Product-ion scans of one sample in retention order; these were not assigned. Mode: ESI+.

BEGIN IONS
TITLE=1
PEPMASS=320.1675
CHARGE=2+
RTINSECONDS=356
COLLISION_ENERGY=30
71.375 31
72.082 100
74.061 23
90.056 78
104.053 45
127.050 19
136.076 48
271.125 52
288.150 69
391.246 19
401.232 20
423.219 27
451.216 25
522.286 38
END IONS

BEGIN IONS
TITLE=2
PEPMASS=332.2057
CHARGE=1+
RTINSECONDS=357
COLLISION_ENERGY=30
72.082 49
86.014 32
88.076 54
98.984 100
109.140 43
217.097 41
228.164 36
264.740 42
279.126 47
END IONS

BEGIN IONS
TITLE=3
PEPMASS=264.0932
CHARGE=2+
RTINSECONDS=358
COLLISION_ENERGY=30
84.045 47
103.055 20
120.081 36
130.051 26
131.049 21
146.097 64
162.022 26
169.087 47
179.049 41
183.102 19
192.102 100
209.577 34
232.577 19
233.059 19
END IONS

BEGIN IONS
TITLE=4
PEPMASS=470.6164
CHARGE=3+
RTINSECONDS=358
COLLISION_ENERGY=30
129.102 100
136.076 34
157.133 65
165.054 27
182.082 57
185.128 35
187.144 35
257.200 14
269.112 31
415.265 14
505.829 12
743.473 19
883.480 15
1011.581 13
END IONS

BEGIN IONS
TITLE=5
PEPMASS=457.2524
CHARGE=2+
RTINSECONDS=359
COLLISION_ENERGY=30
70.066 17
72.082 19
84.045 9
86.097 100
129.102 26
183.114 45
201.122 53
226.118 26
298.140 21
315.169 81
316.169 13
443.262 18
572.306 18
685.395 9
END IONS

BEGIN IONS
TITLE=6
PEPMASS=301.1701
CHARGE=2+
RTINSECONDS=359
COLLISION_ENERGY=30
70.066 100
71.069 6
89.060 45
116.071 7
133.086 27
177.113 6
181.117 7
185.164 6
195.114 10
283.173 10
292.167 16
361.223 8
389.221 13
390.221 6
END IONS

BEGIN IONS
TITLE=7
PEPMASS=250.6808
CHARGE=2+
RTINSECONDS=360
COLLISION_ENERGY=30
71.849 5
86.097 100
87.100 5
98.984 31
109.066 5
127.076 5
169.087 40
175.118 26
187.096 11
199.181 10
215.090 8
257.161 8
274.186 32
387.270 27
END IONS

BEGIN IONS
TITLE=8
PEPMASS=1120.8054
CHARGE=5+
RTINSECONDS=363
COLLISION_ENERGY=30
1060.001 54
1063.611 75
1259.734 56
1277.475 70
1292.459 77
1304.754 70
1317.723 53
1320.222 72
1325.744 56
1328.725 53
1329.001 81
1329.506 100
1329.736 60
1330.242 86
END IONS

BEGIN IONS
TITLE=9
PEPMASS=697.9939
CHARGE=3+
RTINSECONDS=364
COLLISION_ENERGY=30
160.147 68
177.303 74
244.252 70
266.122 100
371.857 77
374.338 74
663.357 82
END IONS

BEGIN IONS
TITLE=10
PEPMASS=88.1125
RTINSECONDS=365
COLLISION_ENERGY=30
56.051 3
68.050 2
69.071 2
70.066 100
72.045 4
72.999 8
END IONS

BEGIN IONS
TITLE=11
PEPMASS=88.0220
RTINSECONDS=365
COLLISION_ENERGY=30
56.051 3
68.050 2
69.071 6
70.066 100
72.999 7
END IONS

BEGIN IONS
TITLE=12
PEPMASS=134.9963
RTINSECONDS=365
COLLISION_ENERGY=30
84.960 100
91.055 19
95.049 11
107.050 40
END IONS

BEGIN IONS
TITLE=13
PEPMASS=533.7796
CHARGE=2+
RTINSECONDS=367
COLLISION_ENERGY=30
74.061 19
84.081 40
87.056 20
129.102 10
136.076 100
165.054 23
182.082 27
216.099 17
262.072 11
279.096 13
296.124 10
315.164 17
443.264 17
542.335 21
END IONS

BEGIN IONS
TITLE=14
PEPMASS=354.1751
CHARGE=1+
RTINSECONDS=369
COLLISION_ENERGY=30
114.055 6
142.050 4
160.060 100
161.064 2
END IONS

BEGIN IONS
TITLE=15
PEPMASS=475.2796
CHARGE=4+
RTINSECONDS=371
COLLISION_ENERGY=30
359.192 100
360.196 17
370.237 15
377.762 18
398.592 32
404.268 51
404.599 27
430.233 36
529.307 15
549.355 21
549.856 23
563.356 39
563.851 23
1712.788 15
END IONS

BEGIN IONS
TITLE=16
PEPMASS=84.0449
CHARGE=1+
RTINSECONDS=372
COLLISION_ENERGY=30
53.003 1
55.055 2
56.051 19
69.935 2
71.953 1
84.045 100
END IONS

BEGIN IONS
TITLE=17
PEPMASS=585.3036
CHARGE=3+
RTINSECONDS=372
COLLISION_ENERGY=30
129.102 53
136.061 100
180.374 37
181.410 33
184.744 40
262.145 43
319.799 35
439.548 40
552.926 86
1097.118 46
1594.750 42
END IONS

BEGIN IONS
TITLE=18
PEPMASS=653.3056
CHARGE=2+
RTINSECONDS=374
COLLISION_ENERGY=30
102.055 26
130.051 14
148.061 30
185.056 16
217.081 13
245.076 29
263.089 57
686.369 38
815.415 26
916.461 34
944.456 100
945.451 37
1015.540 34
1043.516 15
END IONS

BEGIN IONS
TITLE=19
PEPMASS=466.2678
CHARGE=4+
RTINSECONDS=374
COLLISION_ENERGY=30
129.103 100
130.086 28
147.113 13
539.976 11
622.355 12
672.890 14
673.387 15
686.895 16
687.390 16
687.886 15
695.895 22
696.400 27
731.919 10
795.953 12
END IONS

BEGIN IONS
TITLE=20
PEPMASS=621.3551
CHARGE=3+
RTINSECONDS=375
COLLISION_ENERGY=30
129.103 100
326.185 14
344.191 19
615.679 12
621.355 21
695.895 33
696.383 20
696.906 26
731.412 16
731.919 16
759.950 31
760.447 39
795.457 72
795.954 72
END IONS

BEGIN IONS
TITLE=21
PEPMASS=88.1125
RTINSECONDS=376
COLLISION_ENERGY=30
56.050 4
68.050 2
69.071 2
70.066 100
71.070 2
72.045 3
72.999 8
END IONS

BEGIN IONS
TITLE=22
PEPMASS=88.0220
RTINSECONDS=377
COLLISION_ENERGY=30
56.051 4
68.050 3
69.071 7
70.066 100
72.999 10
END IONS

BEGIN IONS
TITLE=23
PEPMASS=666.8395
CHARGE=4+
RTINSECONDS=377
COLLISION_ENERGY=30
187.144 59
235.118 100
400.144 81
452.382 48
593.053 52
718.345 36
824.896 62
942.467 45
2484.518 51
END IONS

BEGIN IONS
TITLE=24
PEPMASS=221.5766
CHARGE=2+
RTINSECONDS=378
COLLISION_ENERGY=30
58.066 4
84.045 18
102.056 8
119.049 5
120.045 8
130.051 31
148.051 100
148.553 10
161.096 8
177.129 6
178.123 5
295.093 39
296.095 7
313.104 7
END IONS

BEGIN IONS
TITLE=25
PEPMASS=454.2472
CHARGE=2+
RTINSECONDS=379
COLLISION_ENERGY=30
69.071 6
84.082 7
86.097 100
129.102 29
136.076 49
204.134 17
242.187 6
244.093 17
249.159 22
278.112 7
315.132 24
317.217 6
478.198 7
631.336 7
END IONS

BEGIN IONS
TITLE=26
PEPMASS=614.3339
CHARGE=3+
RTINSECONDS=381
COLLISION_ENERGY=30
231.061 14
570.849 12
571.815 22
572.326 15
628.362 9
628.870 13
676.396 13
684.898 100
685.409 62
685.901 23
741.937 9
783.472 14
797.467 14
797.958 11
END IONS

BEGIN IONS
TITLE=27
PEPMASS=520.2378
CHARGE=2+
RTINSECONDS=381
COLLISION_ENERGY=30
84.081 17
86.097 100
87.100 6
90.056 14
129.102 14
136.076 37
159.077 11
177.086 90
201.122 12
462.156 8
490.158 7
570.215 9
733.273 11
750.307 10
END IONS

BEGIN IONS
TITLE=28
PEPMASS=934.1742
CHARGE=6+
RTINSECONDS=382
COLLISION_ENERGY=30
389.987 61
492.855 62
601.988 66
879.978 70
1060.394 86
1199.911 74
1245.438 73
1254.449 86
1263.729 77
1296.479 100
1305.022 95
1523.198 71
3508.927 85
END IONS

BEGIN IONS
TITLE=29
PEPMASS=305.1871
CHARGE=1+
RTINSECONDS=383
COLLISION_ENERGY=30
127.075 8
157.066 7
169.086 8
171.081 5
186.094 14
209.097 8
210.093 38
227.107 9
228.104 64
241.122 11
242.119 83
243.123 6
259.135 11
260.131 100
END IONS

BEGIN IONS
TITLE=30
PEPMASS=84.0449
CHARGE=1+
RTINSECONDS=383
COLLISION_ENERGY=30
55.055 2
56.051 20
71.952 1
84.045 100
END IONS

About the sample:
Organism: Homo sapiens
Mass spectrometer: Agilent 6545 QTOF
Run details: material: breast cancer cells; genotype: control (empty vector); strain: MDA-MB-231; extract: 80% methanol; chromatography: Reversed phase; Agilent InfityLab Poroshell 120 SB-C18 (100 x 2.1mm, 2.7um)
Project: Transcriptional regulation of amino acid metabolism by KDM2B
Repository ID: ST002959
